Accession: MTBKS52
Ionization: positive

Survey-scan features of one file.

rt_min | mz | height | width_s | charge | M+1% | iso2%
0.06 | 159.962 | 1.8e1 | 7 | - | - | -
0.06 | 140.972 | 1.7e1 | 3 | - | - | -
0.06 | 139.969 | 1.6e1 | 5 | - | - | -
0.09 | 146.954 | 2.9e0 | 5 | - | - | -
0.10 | 158.006 | 1.9e1 | 6 | - | - | -
0.11 | 145.923 | 1.5e1 | 4 | - | - | -
0.11 | 112.030 | 3.9e0 | 3 | - | - | -
0.12 | 154.962 | 1.5e1 | 5 | - | - | -
0.12 | 126.967 | 3.0e0 | 3 | - | - | -
0.12 | 315.848 | 2.0e0 | 5 | - | - | -
0.12 | 486.780 | 2.0e0 | 5 | - | - | -
0.13 | 182.963 | 1.5e1 | 4 | - | - | -
0.13 | 208.929 | 7.1e0 | 3 | - | - | -
0.14 | 130.971 | 7.4e1 | 11 | - | - | -
0.14 | 102.019 | 7.7e0 | 9 | - | - | -
0.17 | 126.947 | 3.0e0 | 5 | - | - | -
0.17 | 268.993 | 3.0e0 | 4 | - | - | -
0.18 | 156.966 | 1.1e1 | 4 | - | - | -
0.19 | 145.940 | 2.0e1 | 3 | - | - | -
0.19 | 102.029 | 6.1e0 | 5 | - | - | -
0.19 | 234.942 | 7.1e0 | 3 | - | - | -
0.21 | 408.796 | 5.1e0 | 4 | - | - | -
0.22 | 158.009 | 1.1e1 | 4 | - | - | -
0.23 | 113.969 | 3.7e1 | 4 | - | - | -
0.23 | 143.964 | 2.9e1 | 3 | - | - | -
0.23 | 142.963 | 2.0e1 | 4 | - | - | -
0.23 | 151.970 | 8.1e0 | 4 | - | - | -
0.23 | 112.951 | 3.0e0 | 5 | - | - | -
0.24 | 157.029 | 6.1e0 | 3 | - | - | -
0.24 | 102.005 | 4.1e0 | 3 | - | - | -
0.25 | 149.950 | 1.4e1 | 6 | - | - | -
0.25 | 131.930 | 3.0e0 | 3 | - | - | -
0.26 | 186.984 | 2.2e1 | 4 | - | - | -
0.26 | 274.846 | 3.0e0 | 5 | - | - | -
0.27 | 186.948 | 3.0e1 | 4 | - | - | -
0.27 | 130.008 | 9.3e0 | 6 | - | - | -
0.28 | 135.943 | 1.2e1 | 5 | - | - | -
0.28 | 101.037 | 5.1e0 | 4 | - | - | -
0.29 | 391.258 | 6.1e0 | 4 | - | - | -
0.30 | 113.966 | 2.6e1 | 5 | - | - | -
0.33 | 130.969 | 7.1e1 | 10 | - | - | -
0.34 | 203.047 | 5.1e0 | 5 | - | - | -
0.35 | 101.058 | 3.8e0 | 4 | - | - | -
0.36 | 113.969 | 3.2e1 | 19 | - | - | -
0.36 | 117.937 | 1.3e1 | 5 | - | - | -
0.36 | 129.051 | 1.2e1 | 4 | - | - | -
0.36 | 107.069 | 3.0e0 | 2 | - | - | -
0.36 | 113.961 | 2.4e1 | 8 | - | - | -
0.37 | 165.056 | 6.1e0 | 4 | - | - | -
0.37 | 107.946 | 5.1e0 | 3 | - | - | -
0.38 | 112.956 | 7.1e0 | 5 | - | - | -
0.40 | 139.019 | 1.5e1 | 3 | - | - | -
0.40 | 130.013 | 1.0e1 | 3 | - | - | -
0.40 | 100.932 | 2.0e0 | 4 | - | - | -
0.41 | 126.973 | 3.0e0 | 6 | - | - | -
0.41 | 140.944 | 3.2e0 | 5 | - | - | -
0.43 | 111.032 | 2.0e1 | 8 | - | - | -
0.44 | 124.960 | 4.1e0 | 3 | - | - | -
0.45 | 258.909 | 7.1e0 | 6 | - | - | -
0.46 | 114.976 | 1.0e1 | 4 | - | - | -
0.46 | 102.092 | 5.1e0 | 5 | - | - | -
0.47 | 165.061 | 8.1e0 | 3 | - | - | -
0.48 | 101.048 | 1.5e1 | 4 | - | - | -
0.49 | 234.936 | 1.0e1 | 8 | - | - | -
0.49 | 143.045 | 3.0e0 | 5 | - | - | -
0.49 | 175.028 | 3.0e0 | 4 | - | - | -
0.50 | 130.972 | 7.3e1 | 3 | - | - | -
0.50 | 184.983 | 2.0e1 | 5 | - | - | -
0.52 | 163.946 | 1.4e1 | 4 | - | - | -
0.52 | 258.889 | 1.2e1 | 3 | - | - | -
0.53 | 117.935 | 1.4e1 | 4 | - | - | -
0.53 | 118.950 | 9.1e0 | 7 | - | - | -
0.53 | 112.964 | 6.5e0 | 6 | - | - | -
0.53 | 110.019 | 4.1e0 | 4 | - | - | -
0.53 | 125.983 | 3.0e0 | 8 | - | - | -
0.54 | 186.965 | 4.9e1 | 4 | - | - | -
0.54 | 190.996 | 3.0e0 | 4 | - | - | -
0.54 | 193.087 | 2.0e0 | 5 | - | - | -
0.55 | 193.912 | 1.2e1 | 6 | - | - | -
0.56 | 172.962 | 3.0e0 | 3 | - | - | -
0.56 | 288.901 | 3.0e0 | 4 | - | - | -
0.57 | 147.043 | 7.1e0 | 5 | - | - | -
0.57 | 131.963 | 3.0e0 | 7 | - | - | -
0.57 | 135.943 | 1.4e1 | 3 | - | - | -
0.58 | 111.029 | 2.7e1 | 15 | - | - | -
0.59 | 119.054 | 9.1e0 | 2 | - | - | -
0.59 | 146.944 | 6.1e0 | 5 | - | - | -
0.61 | 145.949 | 2.0e1 | 3 | - | - | -
0.61 | 154.962 | 1.5e1 | 4 | - | - | -
0.63 | 106.985 | 3.0e0 | 3 | - | - | -
0.64 | 158.000 | 1.1e1 | 3 | - | - | -
0.64 | 119.059 | 5.1e0 | 3 | - | - | -
0.69 | 133.003 | 5.8e1 | 3 | - | - | -
0.69 | 123.044 | 4.4e1 | 4 | - | - | -
0.70 | 256.945 | 6.7e1 | 3 | - | - | -
0.70 | 149.961 | 4.0e1 | 3 | - | - | -
0.71 | 231.925 | 8.0e1 | 3 | - | - | -
0.71 | 105.007 | 4.7e1 | 4 | - | - | -
0.71 | 296.935 | 3.6e1 | 3 | - | - | -
0.71 | 555.862 | 3.0e1 | 4 | - | - | -
0.72 | 153.035 | 6.3e1 | 4 | - | - | -
0.72 | 181.987 | 2.1e1 | 4 | - | - | -
0.95 | 161.093 | 5.3e1 | 5 | - | - | -
0.96 | 784.213 | 6.2e1 | 3 | - | - | -
0.96 | 475.170 | 4.5e1 | 3 | - | - | -
1.00 | 104.108 | 3.4e1 | 3 | - | - | -
1.03 | 306.005 | 2.1e1 | 3 | - | - | -
1.06 | 231.989 | 1.8e1 | 2 | - | - | -
1.08 | 148.063 | 7.6e1 | 8 | - | - | -
1.09 | 247.036 | 4.1e1 | 4 | - | - | -
1.12 | 141.023 | 5.0e1 | 5 | - | - | -
1.12 | 157.014 | 6.2e1 | 3 | - | - | -
1.13 | 361.957 | 9.6e0 | 5 | - | - | -
1.16 | 494.006 | 1.3e1 | 5 | - | - | -
1.16 | 421.994 | 1.1e1 | 4 | - | - | -
1.17 | 116.035 | 5.1e0 | 5 | - | - | -
1.18 | 215.007 | 5.8e1 | 4 | - | - | -
1.19 | 199.021 | 3.5e1 | 5 | - | - | -
1.19 | 142.028 | 1.2e1 | 3 | - | - | -
1.21 | 154.977 | 1.2e1 | 4 | - | - | -
1.23 | 128.955 | 1.7e1 | 7 | - | - | -
1.23 | 113.965 | 2.1e1 | 14 | - | - | -
1.23 | 172.975 | 9.1e0 | 3 | - | - | -
1.24 | 143.960 | 2.2e1 | 6 | - | - | -
1.25 | 131.056 | 6.1e0 | 5 | - | - | -
1.26 | 158.960 | 4.7e1 | 3 | - | - | -
1.27 | 127.041 | 1.7e1 | 6 | - | - | -
1.27 | 182.983 | 1.1e1 | 4 | - | - | -
1.27 | 131.924 | 5.1e0 | 3 | - | - | -
1.28 | 128.948 | 2.2e1 | 6 | - | - | -
1.29 | 356.144 | 1.5e1 | 4 | - | - | -
1.30 | 219.107 | 1.6e1 | 3 | - | - | -
1.33 | 305.988 | 9.2e0 | 5 | - | - | -
1.33 | 159.960 | 6.3e0 | 3 | - | - | -
1.34 | 263.017 | 2.4e1 | 4 | - | - | -
1.34 | 130.968 | 3.8e1 | 8 | - | - | -
1.34 | 143.031 | 1.4e1 | 8 | - | - | -
1.36 | 243.985 | 7.1e0 | 5 | - | - | -
1.36 | 149.943 | 5.5e0 | 7 | - | - | -
1.37 | 111.025 | 1.7e1 | 12 | - | - | -
1.38 | 125.029 | 1.0e1 | 4 | - | - | -
1.41 | 158.964 | 6.8e1 | 10 | - | - | -
1.42 | 143.972 | 2.2e1 | 5 | - | - | -
1.44 | 162.023 | 6.1e0 | 3 | - | - | -
1.45 | 118.084 | 1.0e1 | 4 | - | - | -
1.48 | 125.025 | 4.0e1 | 3 | - | - | -
1.48 | 431.041 | 3.8e1 | 4 | - | - | -
1.48 | 123.057 | 2.2e1 | 4 | - | - | -
1.49 | 143.040 | 5.7e1 | 5 | - | - | -
1.49 | 141.020 | 3.2e1 | 3 | - | - | -
1.49 | 130.014 | 1.4e1 | 3 | - | - | -
1.51 | 175.030 | 7.7e1 | 5 | - | - | -
1.51 | 148.058 | 2.2e1 | 5 | - | - | -
1.53 | 201.960 | 4.3e1 | 5 | - | - | -
1.54 | 113.972 | 1.7e1 | 2 | - | - | -
1.54 | 256.134 | 1.5e1 | 5 | - | - | -
1.55 | 130.971 | 3.8e1 | 5 | - | - | -
1.58 | 143.959 | 1.5e1 | 5 | - | - | -
1.58 | 101.040 | 6.6e0 | 5 | - | - | -
1.59 | 113.965 | 2.1e1 | 4 | - | - | -
1.59 | 102.071 | 5.1e0 | 5 | - | - | -
1.60 | 135.953 | 7.1e0 | 6 | - | - | -
1.63 | 121.066 | 2.4e1 | 3 | - | - | -
1.65 | 145.946 | 1.8e1 | 9 | - | - | -
1.67 | 166.062 | 5.3e1 | 5 | - | - | -
1.67 | 113.969 | 1.4e1 | 5 | - | - | -
1.67 | 148.059 | 1.1e1 | 6 | - | - | -
1.68 | 154.993 | 7.1e0 | 4 | - | - | -
1.69 | 139.960 | 8.4e0 | 5 | - | - | -
1.69 | 189.973 | 4.4e0 | 3 | - | - | -
1.69 | 643.227 | 4.1e0 | 7 | - | - | -
1.70 | 129.041 | 1.7e1 | 6 | - | - | -
1.70 | 111.024 | 1.3e1 | 4 | - | - | -
1.70 | 117.939 | 9.1e0 | 6 | - | - | -
1.71 | 145.943 | 2.2e1 | 5 | - | - | -
1.71 | 229.158 | 9.1e0 | 6 | - | - | -
1.72 | 129.012 | 1.1e1 | 5 | - | - | -
1.72 | 147.047 | 1.8e1 | 4 | - | - | -
1.76 | 111.035 | 1.6e1 | 3 | - | - | -
1.76 | 107.956 | 4.1e0 | 5 | - | - | -
1.77 | 261.125 | 7.1e0 | 3 | - | - | -
1.78 | 113.961 | 1.5e1 | 5 | - | - | -
1.78 | 365.136 | 7.1e0 | 7 | - | - | -
1.82 | 186.963 | 3.4e1 | 4 | - | - | -
1.83 | 292.039 | 1.5e1 | 4 | - | - | -
1.83 | 202.965 | 1.0e1 | 4 | - | - | -
1.85 | 157.039 | 8.1e0 | 6 | - | - | -
1.86 | 113.971 | 2.8e1 | 9 | - | - | -
1.86 | 159.970 | 8.3e0 | 4 | - | - | -
1.88 | 147.046 | 3.0e1 | 4 | - | - | -
1.89 | 230.964 | 1.2e1 | 5 | - | - | -
1.89 | 365.100 | 9.1e0 | 3 | - | - | -
1.93 | 114.970 | 1.5e1 | 14 | - | - | -
1.94 | 169.012 | 3.2e1 | 4 | - | - | -
1.99 | 128.949 | 2.1e1 | 6 | - | - | -
2.00 | 129.052 | 1.1e1 | 6 | - | - | -
2.00 | 149.955 | 9.1e0 | 4 | - | - | -
2.01 | 113.968 | 3.0e1 | 6 | - | - | -
2.04 | 102.094 | 7.1e0 | 3 | - | - | -
2.05 | 130.971 | 5.0e1 | 7 | - | - | -
